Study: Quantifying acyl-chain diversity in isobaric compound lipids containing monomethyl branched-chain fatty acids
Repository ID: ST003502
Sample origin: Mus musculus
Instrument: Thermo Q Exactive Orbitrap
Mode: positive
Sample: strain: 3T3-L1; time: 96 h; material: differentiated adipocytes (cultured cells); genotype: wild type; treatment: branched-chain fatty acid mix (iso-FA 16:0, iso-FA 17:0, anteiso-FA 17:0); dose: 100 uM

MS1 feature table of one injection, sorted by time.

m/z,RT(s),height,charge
836.768,1015,3.7e5,1
829.797,1015,3.5e5,1
792.706,1015,3.3e5,1
864.799,1015,3.0e5,1
834.753,1015,3.0e5,1
796.736,1015,2.8e5,1
855.813,1015,2.6e5,1
857.828,1015,2.5e5,1
862.784,1015,2.4e5,1
420.318,1015,2.4e5,-
827.781,1015,2.3e5,1
399.346,1017,2.6e5,-
824.767,1021,4.7e5,-
818.722,1021,3.0e5,-
822.753,1023,1.6e6,1
848.769,1023,1.5e6,1
820.738,1023,1.4e6,1
850.784,1023,1.2e6,1
824.767,1023,7.6e5,-
846.753,1023,6.8e5,1
876.800,1023,6.4e5,1
794.722,1023,4.5e5,1
874.785,1023,4.1e5,1
818.722,1023,3.7e5,1
792.707,1023,3.0e5,-
829.797,1023,2.9e5,-
836.768,1023,2.8e5,-
834.752,1023,2.4e5,-
862.784,1023,2.2e5,1
825.694,1023,2.2e5,1
419.315,1024,7.9e5,-
441.296,1024,3.3e5,-
822.753,1027,1.8e6,1
848.769,1027,1.6e6,1
820.738,1027,1.3e6,1
850.784,1027,1.3e6,1
846.753,1027,6.7e5,1
876.800,1027,6.1e5,1
794.722,1027,4.4e5,1
874.785,1027,4.1e5,1
818.722,1027,3.9e5,-
878.815,1027,3.2e5,-
829.797,1027,3.1e5,1
792.707,1027,3.1e5,-
836.768,1027,3.0e5,1
834.753,1027,2.6e5,1
862.785,1027,2.5e5,-
857.828,1027,2.5e5,-
864.799,1027,2.2e5,1
876.800,1029,1.6e6,1
794.722,1029,1.3e6,1
818.722,1029,1.1e6,1
874.785,1029,1.1e6,1
836.768,1029,8.4e5,1
829.797,1029,7.5e5,1
792.706,1029,6.9e5,1
834.753,1029,6.7e5,1
796.736,1029,6.3e5,1
857.828,1029,6.2e5,1
855.813,1029,5.6e5,1
808.738,1029,5.1e5,1
864.800,1029,5.1e5,1
862.785,1029,5.0e5,1
827.781,1029,4.9e5,1
825.694,1029,4.0e5,1
827.709,1029,3.9e5,1
831.811,1029,3.8e5,1
902.815,1029,3.8e5,1
904.830,1029,3.3e5,1
872.769,1029,3.0e5,1
549.487,1029,2.8e5,-
853.725,1029,2.7e5,1
890.816,1029,2.5e5,1
806.723,1029,2.4e5,1
810.753,1029,2.2e5,-
844.738,1029,2.1e5,1
855.739,1029,2.1e5,1
822.753,1033,1.2e6,1
820.738,1033,1.0e6,1
849.772,1033,7.2e5,-
846.753,1033,5.3e5,1
851.788,1033,5.2e5,-
794.722,1033,3.3e5,-
818.722,1033,3.2e5,1
829.797,1033,2.6e5,-
820.738,1036,6.7e5,1
823.757,1036,4.6e5,-
874.785,1036,2.1e5,-
433.331,1038,3.7e5,-
850.784,1043,1.8e6,1
846.753,1043,9.3e5,1
876.800,1043,9.2e5,1
794.722,1043,7.0e5,1
818.723,1043,6.4e5,1
874.785,1043,5.5e5,1
829.798,1043,4.0e5,1
836.769,1043,3.9e5,1
792.706,1043,3.7e5,1
796.737,1043,3.6e5,1
834.753,1043,3.4e5,1
864.799,1043,3.2e5,1
862.784,1043,3.2e5,1
857.828,1043,3.0e5,1
827.781,1043,2.9e5,-
855.813,1043,2.7e5,-
808.737,1043,2.4e5,1
846.753,1048,1.8e6,1
876.799,1048,1.6e6,1
794.722,1048,1.4e6,1
818.722,1048,1.1e6,1
874.785,1048,1.0e6,1
850.250,1048,8.9e5,1
829.796,1048,8.7e5,1
836.768,1048,8.4e5,1
792.706,1048,7.4e5,1
796.736,1048,6.8e5,-
834.753,1048,6.2e5,1
857.827,1048,5.9e5,1
855.812,1048,5.5e5,1
862.784,1048,5.4e5,1
864.799,1048,5.3e5,1
827.781,1048,5.3e5,-
808.737,1048,5.0e5,-
902.816,1048,3.4e5,1
904.831,1048,3.2e5,1
827.708,1048,3.0e5,1
872.768,1048,2.9e5,-
825.694,1048,2.8e5,1
853.724,1048,2.6e5,1
806.723,1048,2.6e5,-
549.487,1048,2.5e5,-
848.769,1050,1.1e6,-
821.741,1050,5.5e5,-
818.722,1050,3.0e5,-
875.788,1050,2.1e5,-
825.772,1051,2.5e5,-
822.753,1052,1.3e6,1
820.738,1052,1.0e6,-
874.785,1052,3.5e5,-
794.722,1052,3.3e5,-
836.768,1052,2.3e5,-
822.753,1055,1.7e6,1
848.769,1055,1.4e6,1
850.784,1055,1.3e6,1
820.738,1055,1.3e6,1
876.800,1055,6.9e5,1
846.754,1055,6.6e5,1
878.814,1055,4.5e5,1
794.722,1055,4.1e5,1
874.785,1055,3.9e5,1
818.723,1055,3.7e5,1
829.797,1055,3.5e5,1
836.769,1055,3.4e5,1
827.709,1055,3.0e5,1
857.828,1055,2.7e5,1
834.754,1055,2.7e5,1
825.694,1055,2.7e5,1
796.737,1055,2.4e5,-
792.706,1055,2.3e5,1
853.725,1055,2.3e5,1
778.538,1058,1.4e6,1
824.767,1058,1.2e6,1
846.754,1058,1.0e6,1
876.800,1058,1.0e6,1
794.722,1058,7.7e5,1
818.723,1058,6.9e5,1
874.785,1058,6.0e5,1
829.797,1058,5.0e5,1
836.769,1058,4.4e5,1
834.753,1058,4.2e5,1
796.737,1058,4.1e5,1
792.707,1058,4.1e5,1
857.828,1058,3.4e5,1
855.813,1058,3.2e5,1
862.785,1058,3.1e5,1
827.781,1058,3.0e5,1
864.800,1058,2.8e5,1
827.708,1058,2.6e5,1
808.738,1058,2.5e5,1
800.520,1058,2.2e5,1
825.694,1058,2.1e5,1
728.522,1060,2.7e5,1
792.707,1063,2.3e5,1
822.753,1064,1.5e6,1
848.769,1064,1.2e6,1
820.738,1064,1.2e6,1
850.784,1064,1.1e6,1
824.767,1064,6.4e5,1
846.754,1064,5.4e5,1
876.801,1064,4.9e5,1
794.722,1064,3.9e5,1
818.723,1064,3.7e5,1
874.785,1064,2.9e5,1
829.797,1064,2.7e5,1
836.769,1064,2.4e5,1
796.737,1064,2.1e5,-
716.522,1064,4.5e5,1
822.753,1066,1.3e6,1
820.738,1066,1.1e6,1
848.769,1066,1.1e6,1
846.753,1066,5.3e5,-
794.722,1066,3.7e5,-
875.787,1066,2.6e5,-
876.800,1068,1.6e6,1
794.722,1068,1.2e6,1
818.723,1068,1.2e6,1
874.784,1068,1.1e6,1
836.768,1068,8.0e5,1
792.706,1068,8.0e5,1
829.797,1068,7.8e5,1
796.736,1068,6.6e5,1
834.753,1068,6.1e5,1
862.784,1068,5.7e5,1
857.827,1068,5.4e5,1
855.812,1068,5.2e5,1
808.738,1068,4.6e5,1
864.799,1068,4.6e5,1
827.781,1068,4.6e5,1
902.815,1068,3.7e5,1
827.708,1068,3.5e5,1
904.830,1068,3.4e5,1
825.693,1068,2.9e5,1
806.722,1068,2.8e5,1
549.487,1068,2.7e5,-
872.768,1068,2.6e5,1
853.724,1068,2.6e5,1
892.831,1068,2.4e5,1
890.815,1068,2.3e5,1
810.752,1068,2.2e5,-
844.738,1068,2.1e5,-
534.451,1069,4.5e5,1
717.554,1069,2.9e5,1
470.331,1069,5.5e5,-
427.378,1070,1.3e6,1
472.435,1070,9.0e5,1
485.302,1070,3.1e5,-
315.252,1070,2.1e5,1
859.605,1070,6.0e5,1
494.411,1070,2.8e5,-
820.738,1071,1.7e6,1
850.784,1071,1.6e6,1
824.767,1071,9.9e5,1
876.800,1071,8.3e5,1
846.753,1071,8.1e5,1
794.722,1071,5.3e5,1
818.722,1071,5.1e5,1
874.785,1071,5.0e5,1
878.814,1071,4.7e5,1
836.768,1071,3.7e5,1
829.797,1071,3.5e5,1
796.737,1071,3.3e5,1
834.754,1071,3.3e5,1
792.707,1071,2.9e5,1
862.784,1071,2.8e5,1
857.828,1071,2.8e5,-
864.800,1071,2.8e5,-
855.812,1071,2.4e5,1
827.781,1071,2.3e5,-
902.815,1071,2.2e5,1
904.830,1071,2.1e5,1
469.328,1072,1.8e6,-
548.467,1073,3.2e5,-
780.454,1075,2.3e5,-
758.472,1075,3.7e5,1
736.490,1075,1.2e6,1
520.435,1078,4.4e5,-
822.753,1080,9.2e5,1
848.769,1080,7.9e5,1
820.738,1080,7.3e5,1
850.784,1080,6.6e5,1
876.800,1080,3.5e5,1
846.754,1080,3.2e5,1
794.722,1080,2.3e5,1
874.785,1080,2.2e5,1
818.723,1080,2.1e5,-
512.503,1083,7.3e5,1
678.506,1083,2.4e5,1
675.543,1083,1.5e6,1
805.554,1084,8.9e5,1
697.525,1084,4.1e5,1
826.535,1084,2.6e5,1
429.372,1085,2.2e5,1
754.537,1085,5.8e5,-
767.540,1085,4.1e5,1
820.738,1086,1.8e6,1
848.769,1086,1.7e6,1
850.784,1086,1.5e6,1
766.537,1086,8.9e5,-
846.753,1086,7.7e5,1
876.800,1086,7.3e5,1
794.722,1086,6.0e5,1
818.722,1086,5.2e5,1
874.785,1086,4.7e5,1
836.769,1086,3.8e5,1
829.797,1086,3.8e5,1
878.814,1086,3.8e5,1
792.706,1086,3.5e5,1
834.754,1086,3.3e5,1
796.737,1086,3.0e5,1
642.629,1086,3.0e5,1
857.828,1086,2.8e5,1
855.813,1086,2.7e5,-
862.785,1086,2.5e5,1
864.800,1086,2.2e5,1
825.693,1086,2.1e5,1
339.289,1088,2.1e5,1
876.800,1089,1.7e6,1
794.722,1089,1.4e6,1
818.723,1089,1.3e6,1
874.785,1089,1.2e6,1
829.797,1089,9.0e5,1
836.769,1089,8.6e5,1
792.707,1089,7.5e5,1
796.737,1089,7.3e5,1
834.753,1089,6.7e5,1
857.828,1089,5.8e5,1
864.800,1089,5.8e5,1
808.738,1089,5.6e5,1
855.813,1089,5.6e5,1
862.785,1089,5.5e5,1
827.781,1089,5.4e5,1
831.810,1089,4.4e5,1
902.816,1089,3.8e5,1
872.769,1089,3.7e5,1
825.694,1089,3.3e5,1
904.831,1089,3.3e5,1
827.708,1089,3.2e5,1
549.487,1089,3.1e5,-
806.722,1089,3.0e5,1
853.725,1089,2.9e5,1
890.816,1089,2.5e5,1
844.739,1089,2.4e5,1
896.769,1089,2.3e5,-
883.843,1089,2.2e5,1
726.504,1090,5.5e5,1
792.555,1091,3.2e5,1
924.269,1092,7.0e5,1
506.420,1092,5.5e5,-
742.537,1092,2.5e5,1
483.344,1092,2.5e5,-
791.527,1094,2.3e5,-
436.329,1095,3.2e5,-
703.565,1095,6.9e5,-
822.753,1095,1.7e6,1
820.738,1095,1.4e6,1
848.769,1095,1.3e6,1
850.784,1095,1.2e6,1
846.754,1095,6.0e5,1
794.722,1095,4.9e5,1
876.799,1095,4.7e5,1
818.722,1095,3.8e5,1
874.784,1095,3.4e5,1
829.796,1095,3.2e5,-
611.503,1095,2.9e5,1
792.707,1095,2.8e5,-
836.769,1095,2.6e5,-
857.828,1095,2.3e5,-
834.753,1095,2.2e5,-
820.506,1096,1.1e6,1
768.493,1096,8.9e5,1
810.478,1096,6.5e5,1
461.362,1096,6.3e5,-
837.496,1096,3.4e5,1
753.021,1097,3.7e5,1
1482.050,1097,2.6e5,1
1175.701,1098,3.3e5,1
1153.720,1099,4.0e5,1
802.535,1101,9.8e5,-
784.488,1101,6.8e5,1
806.470,1101,3.0e5,1
712.490,1102,2.3e5,1
806.569,1103,5.4e5,1
692.522,1105,3.8e5,1
531.407,1107,6.8e5,1
750.506,1107,3.3e5,1
553.389,1108,2.7e5,1
792.553,1110,7.7e5,1
742.537,1111,2.8e5,1
778.535,1112,6.3e5,1
732.454,1113,1.0e6,-
547.472,1114,3.0e5,-
733.458,1114,3.8e5,-
714.504,1115,3.9e5,1
818.568,1115,3.2e5,1
824.767,1115,3.7e5,1
876.800,1115,3.1e5,1
820.738,1116,7.2e5,1
850.784,1116,6.2e5,1
769.556,1116,3.9e5,-
760.488,1117,1.0e6,1
822.753,1117,8.3e5,1
848.769,1117,7.2e5,1
846.754,1117,3.9e5,1
782.469,1117,3.7e5,1
794.722,1117,2.8e5,1
818.722,1117,2.5e5,1
874.785,1117,2.1e5,1
549.488,1117,2.1e5,1
802.535,1118,1.8e6,-
828.551,1120,4.9e5,1
